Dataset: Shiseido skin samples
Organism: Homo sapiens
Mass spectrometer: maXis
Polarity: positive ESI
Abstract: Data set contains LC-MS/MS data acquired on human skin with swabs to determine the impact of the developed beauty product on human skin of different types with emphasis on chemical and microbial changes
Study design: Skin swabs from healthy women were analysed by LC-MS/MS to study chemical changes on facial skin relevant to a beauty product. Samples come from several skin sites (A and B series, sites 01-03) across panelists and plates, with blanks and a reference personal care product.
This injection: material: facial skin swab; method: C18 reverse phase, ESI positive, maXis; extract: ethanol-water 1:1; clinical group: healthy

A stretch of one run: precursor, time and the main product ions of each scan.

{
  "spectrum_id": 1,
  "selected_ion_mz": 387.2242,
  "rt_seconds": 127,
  "peak_list": {"89.056": 569, "101.060": 1109, "133.086": 1451, "145.085": 2036, "151.102": 575, "163.098": 655, "195.121": 559, "207.123": 1255, "219.127": 867, "256.874": 595, "269.166": 801, "281.164": 620, "343.196": 781, "350.871": 565, "351.132": 1825, "370.891": 590, "371.213": 721, "387.223": 9999}
}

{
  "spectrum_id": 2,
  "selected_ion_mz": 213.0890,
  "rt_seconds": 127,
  "peak_list": {"84.961": 279, "126.029": 178, "154.056": 561, "160.058": 2759, "163.028": 283, "169.062": 596, "169.090": 122, "177.165": 206, "191.074": 471, "191.242": 56, "191.802": 174, "193.037": 237, "203.055": 377, "213.090": 9999}
}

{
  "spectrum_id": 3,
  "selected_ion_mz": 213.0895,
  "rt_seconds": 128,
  "peak_list": {"138.154": 219, "147.046": 375, "155.058": 434, "159.069": 617, "160.056": 1493, "169.065": 469, "174.974": 215, "175.023": 317, "182.068": 965, "183.074": 362, "184.067": 581, "191.080": 402, "195.053": 313, "195.127": 353, "202.055": 371, "205.038": 250, "213.090": 9999}
}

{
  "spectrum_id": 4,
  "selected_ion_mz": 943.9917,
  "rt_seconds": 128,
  "peak_list": {"323.176": 389, "392.071": 632, "395.480": 661, "395.891": 404, "437.189": 411, "441.067": 485, "575.926": 984, "630.153": 859, "636.886": 705, "707.019": 426, "758.838": 837, "784.845": 470, "801.271": 610, "806.424": 801, "811.197": 478, "851.523": 668, "855.776": 705, "943.987": 9999}
}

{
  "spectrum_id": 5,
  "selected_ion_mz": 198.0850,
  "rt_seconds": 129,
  "peak_list": {"123.040": 284, "132.040": 165, "135.112": 176, "139.052": 198, "145.052": 215, "154.058": 1180, "174.973": 124, "175.029": 224, "176.071": 1081, "179.020": 134, "181.037": 293, "187.039": 165, "187.130": 102, "189.042": 132, "193.039": 93, "198.083": 9999}
}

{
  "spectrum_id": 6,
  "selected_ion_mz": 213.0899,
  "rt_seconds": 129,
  "peak_list": {"112.988": 239, "118.998": 293, "138.041": 585, "141.049": 361, "145.056": 158, "147.049": 451, "149.009": 319, "154.056": 699, "155.920": 257, "160.056": 4255, "163.027": 230, "167.066": 684, "175.024": 254, "182.071": 809, "191.087": 340, "194.943": 487, "194.993": 218, "213.089": 9999}
}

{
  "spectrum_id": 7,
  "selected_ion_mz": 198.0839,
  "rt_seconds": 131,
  "peak_list": {"112.993": 57, "126.045": 115, "132.045": 62, "141.049": 73, "145.020": 90, "145.055": 147, "154.056": 905, "163.030": 58, "167.063": 213, "174.982": 103, "175.034": 112, "176.070": 1601, "189.042": 111, "198.083": 9999}
}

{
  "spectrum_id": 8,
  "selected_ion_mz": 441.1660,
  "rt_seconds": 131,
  "peak_list": {"189.046": 274, "193.039": 180, "207.054": 190, "219.054": 328, "250.103": 186, "263.080": 1000, "281.096": 188, "289.098": 150, "307.106": 671, "308.112": 177, "333.126": 134, "351.132": 1163, "352.141": 186, "377.146": 116, "395.160": 9999, "396.164": 1839, "397.165": 676, "439.194": 306}
}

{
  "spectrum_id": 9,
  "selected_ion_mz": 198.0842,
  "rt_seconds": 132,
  "peak_list": {"100.988": 102, "117.037": 75, "130.998": 61, "132.043": 287, "145.017": 86, "145.054": 193, "146.058": 58, "154.057": 779, "159.035": 62, "161.066": 70, "163.028": 221, "167.063": 98, "170.074": 58, "175.032": 79, "176.070": 1876, "177.073": 78, "193.034": 69, "198.084": 9999}
}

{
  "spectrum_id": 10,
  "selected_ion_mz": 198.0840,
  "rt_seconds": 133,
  "peak_list": {"91.066": 64, "119.037": 158, "123.122": 55, "132.046": 139, "141.049": 60, "145.016": 56, "145.052": 434, "152.061": 70, "154.056": 859, "167.065": 292, "174.098": 59, "174.985": 70, "175.027": 103, "176.071": 1700, "189.042": 356, "193.043": 76, "198.084": 9999}
}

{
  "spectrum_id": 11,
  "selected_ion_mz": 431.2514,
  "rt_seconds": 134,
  "peak_list": {"99.044": 846, "101.060": 1554, "102.070": 614, "119.070": 851, "133.085": 871, "145.086": 698, "163.096": 965, "189.110": 678, "247.063": 638, "250.103": 619, "251.150": 1217, "263.148": 608, "307.107": 1177, "325.189": 732, "351.128": 702, "395.157": 4013, "396.156": 895, "431.252": 9999}
}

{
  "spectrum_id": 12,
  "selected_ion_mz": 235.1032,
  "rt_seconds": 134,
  "peak_list": {"154.056": 536, "160.059": 1161, "167.062": 643, "168.072": 210, "176.074": 202, "182.069": 327, "183.077": 286, "189.079": 246, "191.075": 911, "193.037": 176, "198.929": 218, "204.085": 403, "207.050": 189, "207.074": 185, "207.125": 212, "213.092": 1042, "231.051": 172, "235.102": 9999}
}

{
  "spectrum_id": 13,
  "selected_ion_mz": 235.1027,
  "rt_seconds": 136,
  "peak_list": {"87.072": 138, "102.064": 175, "160.057": 1379, "167.063": 680, "169.065": 127, "173.014": 135, "175.031": 203, "175.936": 162, "182.071": 1187, "191.071": 133, "198.079": 187, "204.085": 130, "205.041": 113, "213.086": 189, "214.051": 149, "219.051": 154, "220.057": 130, "235.102": 9999}
}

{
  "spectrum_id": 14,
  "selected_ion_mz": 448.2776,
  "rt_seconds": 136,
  "peak_list": {"118.020": 646, "119.072": 1169, "151.130": 398, "168.106": 420, "189.116": 882, "233.140": 454, "235.102": 831, "244.903": 407, "310.121": 458, "313.182": 488, "327.161": 377, "369.098": 458, "379.196": 1306, "431.248": 9999, "432.253": 2333, "433.257": 770, "439.697": 582, "448.279": 1498}
}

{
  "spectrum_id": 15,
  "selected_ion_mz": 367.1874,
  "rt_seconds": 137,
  "peak_list": {"161.069": 175, "163.084": 268, "166.092": 161, "167.072": 150, "189.048": 142, "193.066": 310, "219.080": 207, "236.065": 164, "263.104": 187, "268.064": 158, "278.086": 186, "321.119": 183, "321.180": 344, "349.180": 280, "351.161": 2243, "365.159": 9999, "365.223": 282, "367.183": 3239}
}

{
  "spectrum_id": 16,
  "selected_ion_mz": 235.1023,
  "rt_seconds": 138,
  "peak_list": {"103.051": 366, "138.047": 663, "145.051": 902, "146.055": 348, "154.053": 540, "155.059": 536, "160.058": 1763, "167.062": 277, "173.067": 393, "176.067": 307, "181.039": 331, "182.070": 4191, "184.064": 396, "204.085": 960, "207.068": 417, "213.091": 727, "216.942": 431, "235.102": 9999}
}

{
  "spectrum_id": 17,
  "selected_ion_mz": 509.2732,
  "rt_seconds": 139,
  "peak_list": {"156.097": 455, "161.065": 1343, "183.078": 9999, "184.085": 596, "185.075": 869, "233.074": 746, "243.056": 569, "270.129": 464, "288.202": 487, "346.174": 1548, "346.677": 937, "347.178": 510, "359.384": 487, "446.267": 473, "453.222": 560, "462.128": 505, "469.212": 815, "470.201": 724}
}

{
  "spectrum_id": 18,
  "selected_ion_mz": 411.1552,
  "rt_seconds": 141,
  "peak_list": {"136.075": 978, "207.059": 1315, "209.144": 876, "212.104": 765, "220.095": 1131, "228.125": 2610, "277.094": 1263, "280.923": 1560, "304.151": 1406, "334.861": 958, "341.976": 1050, "357.069": 734, "365.148": 9999, "366.154": 1640, "389.895": 683, "402.076": 805, "409.165": 867, "409.196": 978}
}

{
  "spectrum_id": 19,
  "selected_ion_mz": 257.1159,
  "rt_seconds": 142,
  "peak_list": {"121.100": 192, "123.120": 361, "141.092": 202, "154.063": 196, "167.067": 278, "182.069": 1081, "189.078": 353, "191.073": 305, "195.037": 198, "204.084": 490, "207.052": 259, "213.089": 503, "216.882": 269, "219.056": 311, "235.099": 812, "249.065": 392, "255.106": 196, "257.116": 9999}
}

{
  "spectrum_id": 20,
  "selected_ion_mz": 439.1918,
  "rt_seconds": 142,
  "peak_list": {"86.097": 667, "189.040": 392, "210.084": 545, "219.067": 407, "233.089": 443, "257.110": 418, "263.091": 407, "289.064": 392, "307.118": 402, "317.081": 479, "320.138": 407, "331.879": 688, "352.125": 458, "356.848": 464, "380.175": 530, "415.195": 596, "431.529": 428, "439.190": 9999}
}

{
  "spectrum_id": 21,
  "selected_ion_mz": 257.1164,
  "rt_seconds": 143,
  "peak_list": {"99.081": 103, "130.048": 121, "160.056": 226, "167.065": 325, "182.015": 115, "182.072": 592, "189.040": 210, "189.077": 220, "190.012": 104, "204.083": 1062, "207.053": 126, "211.089": 93, "213.091": 272, "219.056": 235, "235.102": 653, "237.070": 148, "239.151": 145, "257.116": 9999}
}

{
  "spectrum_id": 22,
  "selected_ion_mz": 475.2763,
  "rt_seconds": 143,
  "peak_list": {"87.043": 242, "101.061": 1017, "103.079": 214, "133.088": 767, "145.086": 1391, "163.099": 617, "175.102": 214, "177.112": 306, "189.114": 354, "195.121": 606, "219.131": 522, "251.154": 563, "263.147": 477, "269.162": 347, "295.068": 219, "325.185": 390, "369.206": 300, "475.275": 9999}
}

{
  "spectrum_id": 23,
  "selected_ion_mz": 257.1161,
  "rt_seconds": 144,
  "peak_list": {"145.016": 224, "145.049": 318, "154.056": 265, "160.058": 696, "162.058": 159, "167.065": 884, "182.071": 1958, "189.079": 829, "190.090": 275, "204.085": 2152, "205.083": 144, "213.084": 173, "219.056": 183, "222.099": 151, "226.096": 521, "235.103": 532, "239.162": 139, "257.115": 9999}
}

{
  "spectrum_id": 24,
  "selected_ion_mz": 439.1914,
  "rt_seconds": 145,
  "peak_list": {"151.042": 992, "171.111": 729, "210.080": 967, "211.237": 854, "213.052": 1282, "218.085": 1256, "227.107": 1042, "257.129": 1407, "328.856": 1231, "337.201": 1382, "358.943": 1244, "361.321": 1105, "409.341": 1244, "411.490": 942, "421.183": 942, "437.197": 992, "437.284": 1143, "439.192": 9999}
}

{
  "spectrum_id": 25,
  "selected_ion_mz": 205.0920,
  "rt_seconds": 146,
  "peak_list": {"139.053": 211, "145.016": 141, "152.063": 81, "160.058": 78, "161.064": 1187, "162.071": 54, "163.026": 77, "174.075": 76, "175.074": 50, "183.078": 2300, "184.081": 76, "189.043": 301, "205.091": 9999}
}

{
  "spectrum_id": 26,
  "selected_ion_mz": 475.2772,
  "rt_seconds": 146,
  "peak_list": {"89.057": 401, "101.060": 1655, "133.086": 1672, "145.085": 1317, "163.096": 430, "177.116": 622, "189.111": 801, "207.127": 649, "225.135": 688, "251.149": 702, "252.166": 403, "263.148": 367, "269.154": 461, "295.180": 386, "307.173": 509, "410.182": 343, "431.256": 524, "475.277": 9999}
}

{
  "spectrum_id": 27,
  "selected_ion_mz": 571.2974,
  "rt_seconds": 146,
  "peak_list": {"181.050": 475, "183.076": 439, "197.101": 475, "205.092": 4318, "250.146": 559, "283.178": 466, "323.160": 399, "324.146": 838, "343.115": 408, "347.170": 492, "381.219": 643, "396.178": 364, "448.006": 536, "468.331": 435, "481.264": 479, "502.281": 368, "569.274": 1915, "571.293": 9999}
}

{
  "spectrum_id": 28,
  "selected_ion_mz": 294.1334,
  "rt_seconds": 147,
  "peak_list": {"112.114": 1169, "145.053": 1087, "153.102": 1005, "168.052": 2356, "182.072": 9916, "188.068": 1878, "197.077": 1318, "204.085": 1466, "209.115": 1136, "219.090": 2783, "220.061": 1450, "226.095": 2290, "235.098": 1565, "241.108": 1795, "256.044": 1417, "258.167": 1186, "276.126": 906, "294.130": 9999}
}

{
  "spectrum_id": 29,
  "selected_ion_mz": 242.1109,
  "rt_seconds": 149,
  "peak_list": {"154.058": 195, "161.065": 142, "167.066": 195, "176.068": 436, "180.042": 119, "181.083": 114, "189.042": 127, "189.080": 244, "195.092": 117, "198.081": 558, "202.064": 135, "207.052": 271, "211.092": 200, "218.054": 112, "219.068": 166, "220.096": 1422, "233.073": 124, "242.110": 9999}
}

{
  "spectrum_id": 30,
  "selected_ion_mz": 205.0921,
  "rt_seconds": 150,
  "peak_list": {"124.976": 713, "152.064": 975, "161.065": 785, "163.027": 749, "170.009": 929, "173.133": 920, "183.076": 3069, "188.969": 1227, "189.048": 704, "205.093": 9999}
}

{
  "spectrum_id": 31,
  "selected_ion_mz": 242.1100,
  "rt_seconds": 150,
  "peak_list": {"139.053": 223, "145.057": 153, "154.060": 176, "161.065": 133, "167.064": 98, "174.070": 150, "176.066": 141, "189.043": 229, "189.076": 385, "198.083": 473, "202.107": 107, "207.057": 118, "211.089": 142, "219.060": 78, "220.096": 1907, "224.939": 125, "237.065": 188, "242.111": 9999}
}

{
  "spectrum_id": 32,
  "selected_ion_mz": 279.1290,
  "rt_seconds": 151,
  "peak_list": {"86.097": 200, "120.082": 159, "154.056": 263, "160.057": 254, "166.089": 167, "167.061": 377, "174.074": 161, "182.069": 983, "189.080": 332, "198.090": 149, "204.083": 951, "205.082": 161, "211.089": 442, "226.095": 1422, "235.103": 170, "257.116": 259, "263.079": 379, "279.129": 9999}
}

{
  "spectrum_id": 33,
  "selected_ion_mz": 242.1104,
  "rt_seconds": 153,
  "peak_list": {"129.055": 569, "137.016": 1031, "145.053": 1058, "152.057": 1742, "152.977": 231, "167.063": 3715, "183.906": 649, "189.043": 551, "196.135": 791, "200.063": 1067, "202.110": 915, "221.094": 756, "233.065": 560, "242.109": 9999}
}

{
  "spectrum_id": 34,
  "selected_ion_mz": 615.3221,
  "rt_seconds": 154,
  "peak_list": {"217.121": 707, "219.025": 572, "226.104": 615, "227.104": 490, "248.979": 419, "255.118": 479, "305.120": 419, "316.154": 370, "338.154": 408, "342.146": 490, "345.125": 550, "428.862": 370, "454.133": 370, "508.334": 452, "570.218": 370, "613.305": 3059, "613.414": 359, "615.318": 9999}
}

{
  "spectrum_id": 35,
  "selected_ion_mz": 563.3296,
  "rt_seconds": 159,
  "peak_list": {"167.072": 812, "177.112": 2253, "189.111": 1002, "205.087": 790, "221.134": 1229, "228.068": 732, "250.134": 739, "255.107": 760, "263.148": 797, "295.177": 1075, "304.140": 760, "385.179": 914, "448.993": 782, "484.854": 900, "501.286": 914, "561.189": 1361, "561.704": 1017, "563.329": 9999}
}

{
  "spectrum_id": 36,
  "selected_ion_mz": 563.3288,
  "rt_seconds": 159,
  "peak_list": {"127.077": 1546, "133.084": 1775, "167.070": 1442, "206.054": 1354, "231.097": 1266, "262.137": 1546, "266.006": 1705, "283.173": 1722, "308.124": 1687, "309.128": 1546, "357.199": 2373, "380.099": 1230, "507.487": 2003, "546.690": 1564, "558.293": 1564, "561.195": 1511, "561.292": 1494, "563.325": 9999}
}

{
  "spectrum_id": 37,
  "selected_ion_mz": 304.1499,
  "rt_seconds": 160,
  "peak_list": {"89.062": 3381, "101.043": 2556, "133.085": 4460, "139.027": 2329, "145.086": 3322, "163.099": 5424, "189.134": 3806, "195.095": 2273, "247.200": 2074, "253.108": 2358, "260.918": 2842, "269.915": 2130, "285.038": 1733, "285.147": 2130, "286.281": 2414, "287.075": 1847, "295.174": 2130, "304.150": 9999}
}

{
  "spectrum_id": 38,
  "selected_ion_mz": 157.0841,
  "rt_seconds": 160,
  "peak_list": {"95.087": 5434, "120.982": 995, "123.081": 3210, "133.978": 917, "141.092": 908, "157.085": 9999}
}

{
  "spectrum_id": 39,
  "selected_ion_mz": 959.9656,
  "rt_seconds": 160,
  "peak_list": {"283.144": 1534, "292.836": 1105, "433.477": 1782, "479.863": 1072, "543.766": 973, "573.599": 1352, "726.935": 1254, "789.996": 2326, "804.292": 1402, "815.844": 1238, "820.085": 1205, "825.964": 1319, "829.371": 1023, "877.712": 940, "941.989": 1304, "950.967": 1254, "957.989": 3530, "959.963": 9999}
}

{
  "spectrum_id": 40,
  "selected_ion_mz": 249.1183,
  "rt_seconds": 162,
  "peak_list": {"89.058": 65, "161.064": 234, "174.075": 97, "183.078": 540, "189.044": 335, "193.065": 52, "196.088": 232, "204.075": 55, "205.091": 781, "207.055": 388, "218.103": 108, "219.076": 89, "225.060": 74, "227.105": 2995, "228.105": 180, "233.069": 671, "249.118": 9999}
}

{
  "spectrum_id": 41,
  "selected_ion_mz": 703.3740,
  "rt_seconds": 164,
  "peak_list": {"156.019": 220, "187.079": 278, "240.069": 302, "249.111": 317, "330.106": 268, "389.041": 234, "479.733": 236, "484.170": 227, "556.269": 244, "579.275": 266, "607.193": 317, "611.177": 232, "614.173": 307, "625.219": 239, "684.404": 312, "699.427": 254, "701.359": 2656, "703.371": 9999}
}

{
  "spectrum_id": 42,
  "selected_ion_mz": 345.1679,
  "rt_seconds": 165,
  "peak_list": {"181.049": 1036, "189.043": 755, "189.080": 518, "233.068": 417, "248.105": 562, "254.136": 404, "280.898": 483, "301.990": 478, "307.113": 474, "307.199": 505, "315.170": 531, "317.203": 461, "319.141": 443, "323.153": 1111, "323.655": 1229, "329.161": 474, "337.194": 847, "345.169": 9999}
}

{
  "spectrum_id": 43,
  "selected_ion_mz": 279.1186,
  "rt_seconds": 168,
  "peak_list": {"144.064": 2544, "147.038": 1357, "161.009": 1669, "194.911": 967, "196.912": 983, "198.925": 1123, "205.014": 1123, "226.092": 1435, "232.145": 749, "234.998": 1451, "238.947": 1045, "257.103": 1872, "257.964": 1311, "263.055": 1295, "270.938": 1778, "277.125": 2262, "277.153": 1435, "279.117": 9999}
}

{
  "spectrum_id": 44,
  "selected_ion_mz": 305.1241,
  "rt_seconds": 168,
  "peak_list": {"107.050": 1407, "151.112": 1232, "161.053": 1081, "180.106": 1244, "233.071": 4069, "239.135": 1570, "240.143": 1930, "251.913": 1186, "267.138": 3847, "268.142": 2116, "277.100": 2361, "282.122": 9999, "283.132": 1093, "285.146": 2871, "286.040": 1593, "286.148": 1930, "303.160": 1384, "305.122": 4384}
}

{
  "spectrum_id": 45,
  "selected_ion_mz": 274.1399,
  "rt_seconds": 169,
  "peak_list": {"89.068": 2209, "141.065": 6442, "181.049": 7054, "184.064": 9999, "184.162": 5336, "185.116": 3927, "219.050": 5460, "236.078": 2024, "237.224": 4663, "241.060": 6442, "256.144": 9629, "257.249": 4969}
}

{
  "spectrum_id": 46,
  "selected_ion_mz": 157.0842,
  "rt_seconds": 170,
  "peak_list": {"95.086": 765, "98.986": 337, "106.996": 629, "123.080": 877, "127.842": 708, "138.994": 702, "139.923": 281, "141.098": 399, "157.084": 9999}
}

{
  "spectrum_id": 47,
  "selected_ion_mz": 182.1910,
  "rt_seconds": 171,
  "peak_list": {"89.932": 327, "103.072": 486, "113.964": 550, "141.957": 937, "146.995": 357, "157.971": 620, "159.967": 1047, "163.112": 699, "182.192": 9999}
}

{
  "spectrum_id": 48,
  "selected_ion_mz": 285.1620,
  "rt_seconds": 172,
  "peak_list": {"89.061": 9999, "122.055": 1594, "131.074": 1490, "133.088": 2998, "134.093": 1438, "167.080": 1681, "173.084": 2063, "177.110": 4194, "188.101": 3899, "189.096": 2218, "193.073": 2374, "210.121": 1733, "219.122": 1767, "221.130": 3759, "242.124": 1664, "243.135": 2357, "263.106": 1629, "283.171": 3396}
}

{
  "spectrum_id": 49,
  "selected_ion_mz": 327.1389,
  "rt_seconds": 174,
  "peak_list": {"89.052": 1166, "95.090": 1001, "117.102": 1166, "124.083": 1131, "203.075": 1142, "207.053": 1766, "233.069": 2744, "237.034": 1001, "243.015": 1225, "246.051": 1236, "251.041": 1142, "251.078": 1343, "277.092": 1236, "303.284": 1083, "304.135": 9999, "318.083": 978, "321.123": 1154, "322.132": 1072}
}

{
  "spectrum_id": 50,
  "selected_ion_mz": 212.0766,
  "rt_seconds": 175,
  "peak_list": {"89.058": 2481, "95.086": 2944, "98.093": 2505, "128.981": 1922, "143.995": 2190, "149.058": 2481, "152.001": 2068, "153.045": 1970, "165.004": 4379, "170.015": 2481, "179.106": 2481, "187.076": 3091, "188.026": 6181, "195.120": 1947, "201.070": 2287, "206.042": 3235, "208.135": 9999, "210.071": 2457}
}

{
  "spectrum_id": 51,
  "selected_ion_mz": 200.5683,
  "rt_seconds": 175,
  "peak_list": {"96.088": 8778, "114.050": 6220, "123.084": 7221, "164.998": 7890, "165.053": 9667, "174.070": 1222, "176.980": 7997, "178.972": 8110, "182.984": 7997, "184.082": 6777, "186.052": 8334, "187.072": 9999, "199.053": 6664}
}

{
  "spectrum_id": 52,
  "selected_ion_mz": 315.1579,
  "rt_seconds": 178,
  "peak_list": {"89.060": 504, "133.085": 863, "166.089": 351, "177.114": 189, "188.107": 228, "189.046": 433, "218.099": 237, "233.067": 452, "240.117": 182, "249.118": 163, "251.077": 172, "271.130": 391, "277.096": 709, "283.178": 252, "285.161": 163, "293.144": 909, "307.678": 247, "315.157": 9999}
}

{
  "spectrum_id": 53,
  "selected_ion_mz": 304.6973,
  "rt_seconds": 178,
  "peak_list": {"80.055": 4211, "89.061": 9999, "133.087": 8489, "134.084": 2982, "136.063": 3966, "137.064": 2667, "156.095": 4245, "177.107": 6349, "195.122": 4245, "202.109": 2948, "214.106": 5507, "221.134": 4631, "232.137": 4350, "239.153": 5928, "245.122": 3756, "265.162": 5476, "283.187": 2948, "296.191": 6175}
}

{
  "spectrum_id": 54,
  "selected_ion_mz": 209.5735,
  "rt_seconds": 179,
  "peak_list": {"95.084": 9442, "128.986": 9999, "146.994": 3586, "165.006": 5654, "170.986": 4191, "174.867": 808, "186.943": 4848, "190.976": 9091, "193.025": 2575, "193.090": 1161, "193.230": 1666, "201.065": 4343, "206.034": 3635}
}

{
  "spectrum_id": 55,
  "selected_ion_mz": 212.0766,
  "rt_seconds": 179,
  "peak_list": {"146.995": 6948, "149.059": 9999, "149.078": 2824, "151.088": 3164, "167.082": 4746, "170.008": 3899, "188.024": 7060, "188.975": 4011, "189.988": 4689, "194.948": 3503, "194.991": 5253, "195.108": 6327, "206.029": 3503, "208.134": 3503}
}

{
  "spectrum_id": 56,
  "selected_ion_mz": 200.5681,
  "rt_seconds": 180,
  "peak_list": {"159.968": 6235, "165.003": 6666, "165.093": 8922, "173.962": 9999, "181.982": 9353}
}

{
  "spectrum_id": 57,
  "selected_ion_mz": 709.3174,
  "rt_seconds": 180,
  "peak_list": {"101.060": 2254, "285.061": 2108, "301.104": 2181, "328.155": 2328, "344.164": 2646, "366.156": 9999, "369.164": 2353, "433.240": 2573, "437.036": 2303, "449.189": 2157, "456.842": 2990, "467.211": 4387, "468.211": 3283, "478.010": 2230, "480.380": 2402, "569.858": 2524, "664.320": 2108, "706.336": 2157}
}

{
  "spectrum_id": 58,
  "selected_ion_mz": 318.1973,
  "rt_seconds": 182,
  "peak_list": {"89.060": 6074, "90.063": 859, "102.069": 228, "133.087": 9999, "134.089": 819, "135.091": 242, "142.092": 273, "155.099": 677, "175.095": 286, "177.112": 4445, "178.120": 229, "219.119": 215, "221.139": 1369, "234.893": 193, "239.149": 501, "265.167": 246, "283.175": 1455, "309.191": 224}
}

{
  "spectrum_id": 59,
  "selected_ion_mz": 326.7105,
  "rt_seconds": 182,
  "peak_list": {"80.055": 1182, "89.061": 8544, "91.080": 1006, "102.066": 2109, "117.089": 1738, "133.086": 9999, "155.100": 1650, "166.090": 2402, "177.110": 4804, "178.113": 1084, "221.136": 1855, "239.153": 1894, "256.079": 1113, "256.832": 1142, "279.145": 1055, "283.176": 2568, "284.174": 1201, "307.172": 1016}
}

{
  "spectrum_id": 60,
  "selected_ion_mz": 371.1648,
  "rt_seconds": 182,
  "peak_list": {"89.060": 644, "119.001": 669, "145.021": 801, "198.086": 751, "214.109": 844, "219.057": 626, "233.064": 1094, "251.086": 1282, "272.903": 925, "277.093": 2145, "326.653": 694, "337.667": 1219, "339.176": 676, "348.161": 9999, "348.662": 2602, "349.174": 801, "365.148": 1050, "369.298": 657}
}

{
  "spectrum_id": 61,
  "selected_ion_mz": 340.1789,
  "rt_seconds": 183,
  "peak_list": {"89.058": 479, "134.098": 643, "177.117": 568, "188.102": 839, "219.059": 435, "222.033": 530, "222.881": 385, "250.043": 385, "258.906": 511, "262.133": 473, "266.044": 410, "299.126": 410, "302.922": 688, "312.109": 416, "320.094": 410, "323.125": 625, "338.672": 681, "340.181": 9999}
}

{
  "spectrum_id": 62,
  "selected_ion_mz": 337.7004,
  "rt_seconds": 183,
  "peak_list": {"89.060": 9533, "133.087": 9769, "144.075": 3992, "157.085": 4691, "161.001": 3487, "161.065": 4884, "166.094": 6357, "178.118": 3720, "179.117": 3605, "196.081": 3681, "251.084": 3372, "277.099": 4301, "279.058": 3720, "315.159": 9999, "328.090": 4960, "329.188": 7014, "331.126": 4107, "331.209": 4107}
}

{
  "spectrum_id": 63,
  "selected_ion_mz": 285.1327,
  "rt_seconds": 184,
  "peak_list": {"89.055": 6591, "100.994": 8913, "112.959": 5894, "127.143": 6591, "155.143": 5504, "208.136": 6355, "225.094": 2637, "246.156": 8528, "262.999": 5274, "265.249": 6591, "271.175": 4031, "282.099": 9999}
}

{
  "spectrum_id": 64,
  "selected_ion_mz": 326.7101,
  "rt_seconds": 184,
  "peak_list": {"88.038": 665, "95.084": 1307, "117.092": 650, "133.105": 839, "142.099": 612, "168.105": 1020, "181.083": 590, "196.100": 590, "199.076": 627, "209.067": 733, "214.108": 9999, "219.117": 552, "220.931": 529, "257.033": 846, "259.080": 862, "307.067": 673, "309.116": 733, "320.150": 1240}
}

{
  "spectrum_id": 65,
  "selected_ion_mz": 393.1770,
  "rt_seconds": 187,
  "peak_list": {"161.072": 1108, "167.037": 975, "207.054": 1037, "218.095": 1061, "233.067": 2406, "251.077": 2571, "277.094": 4096, "304.134": 1100, "326.149": 2751, "348.159": 1250, "359.182": 1085, "359.688": 2500, "360.181": 1383, "370.174": 9999, "370.679": 5873, "371.174": 1148, "391.224": 3310, "391.257": 4992}
}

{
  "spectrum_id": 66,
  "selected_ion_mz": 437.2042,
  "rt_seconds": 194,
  "peak_list": {"133.086": 921, "189.043": 1389, "207.051": 1074, "233.069": 3999, "251.085": 1809, "277.094": 2146, "321.125": 646, "348.163": 396, "365.151": 479, "370.185": 544, "392.193": 420, "403.208": 3178, "403.712": 2246, "404.212": 1123, "406.215": 727, "414.201": 9999, "414.704": 3366, "415.205": 1451}
}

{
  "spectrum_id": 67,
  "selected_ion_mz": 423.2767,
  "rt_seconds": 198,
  "peak_list": {"89.059": 3466, "133.085": 9999, "145.104": 1828, "175.083": 1753, "196.083": 2324, "215.107": 1924, "216.068": 1676, "219.126": 1658, "226.189": 1676, "227.102": 2038, "232.200": 1961, "272.036": 1658, "283.175": 2171, "298.129": 1695, "359.209": 2095, "367.245": 1866, "389.447": 1981, "406.181": 1848}
}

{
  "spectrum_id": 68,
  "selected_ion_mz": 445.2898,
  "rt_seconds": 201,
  "peak_list": {"89.083": 5219, "133.121": 9555, "177.161": 6957, "188.153": 1670, "196.138": 3662, "199.178": 3432, "207.118": 1693, "221.198": 2905, "232.196": 1899, "233.132": 4382, "240.172": 1842, "243.215": 1980, "265.239": 2357, "273.006": 1865, "283.247": 2712, "425.824": 1968, "428.384": 1808, "439.367": 9999}
}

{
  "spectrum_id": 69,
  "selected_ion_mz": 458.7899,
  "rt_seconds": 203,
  "peak_list": {"89.084": 5888, "124.115": 531, "133.121": 9999, "134.123": 657, "166.133": 1842, "177.159": 7255, "178.164": 1158, "188.153": 1225, "199.179": 784, "210.172": 1507, "221.196": 2744, "222.200": 687, "232.189": 865, "239.217": 682, "265.236": 1154, "283.250": 1360, "327.288": 744, "450.395": 1019}
}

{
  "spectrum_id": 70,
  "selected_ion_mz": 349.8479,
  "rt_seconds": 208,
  "peak_list": {"80.053": 737, "89.059": 6869, "102.066": 1338, "124.082": 1220, "133.086": 9999, "146.096": 915, "155.097": 1304, "164.107": 820, "177.112": 6923, "178.115": 1421, "199.125": 1202, "221.138": 2510, "233.070": 904, "239.153": 911, "277.095": 737, "283.177": 1853, "327.202": 795, "349.845": 6806}
}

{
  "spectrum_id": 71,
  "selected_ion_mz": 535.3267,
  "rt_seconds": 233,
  "peak_list": {"89.059": 4543, "102.068": 835, "124.081": 2186, "133.086": 9999, "134.102": 686, "146.094": 823, "155.099": 1367, "164.105": 1055, "177.114": 6030, "195.206": 660, "199.123": 887, "221.137": 1637, "239.153": 1046, "265.167": 613, "283.172": 1568, "309.201": 934, "351.206": 630, "371.230": 608}
}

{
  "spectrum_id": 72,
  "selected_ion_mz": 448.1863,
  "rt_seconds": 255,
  "peak_list": {"83.049": 1885, "89.063": 3667, "89.076": 2561, "103.076": 2500, "117.092": 2519, "131.109": 1926, "133.086": 6723, "147.103": 3176, "159.040": 2254, "191.152": 2110, "225.003": 1987, "278.225": 2069, "279.912": 2069, "304.209": 1885, "321.856": 2990, "429.954": 2356, "446.200": 2152, "448.183": 9999}
}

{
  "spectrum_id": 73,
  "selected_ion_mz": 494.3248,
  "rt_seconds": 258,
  "peak_list": {"89.060": 6401, "101.062": 1980, "103.076": 2959, "117.091": 4931, "131.068": 1476, "133.088": 9999, "134.089": 1256, "147.101": 3286, "177.113": 5366, "199.124": 1604, "221.136": 1795, "240.109": 1157, "283.174": 1427, "321.124": 1107, "341.235": 1185, "371.225": 1760, "435.236": 1135, "492.794": 1760}
}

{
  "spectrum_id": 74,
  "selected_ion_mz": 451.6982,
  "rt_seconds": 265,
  "peak_list": {"103.074": 936, "133.089": 956, "147.102": 1263, "186.991": 519, "189.167": 555, "205.003": 746, "214.986": 1034, "217.158": 745, "251.008": 519, "311.026": 688, "367.016": 1598, "407.332": 597, "431.179": 1323, "431.687": 611, "440.187": 9999, "440.687": 3610, "441.189": 867, "449.279": 704}
}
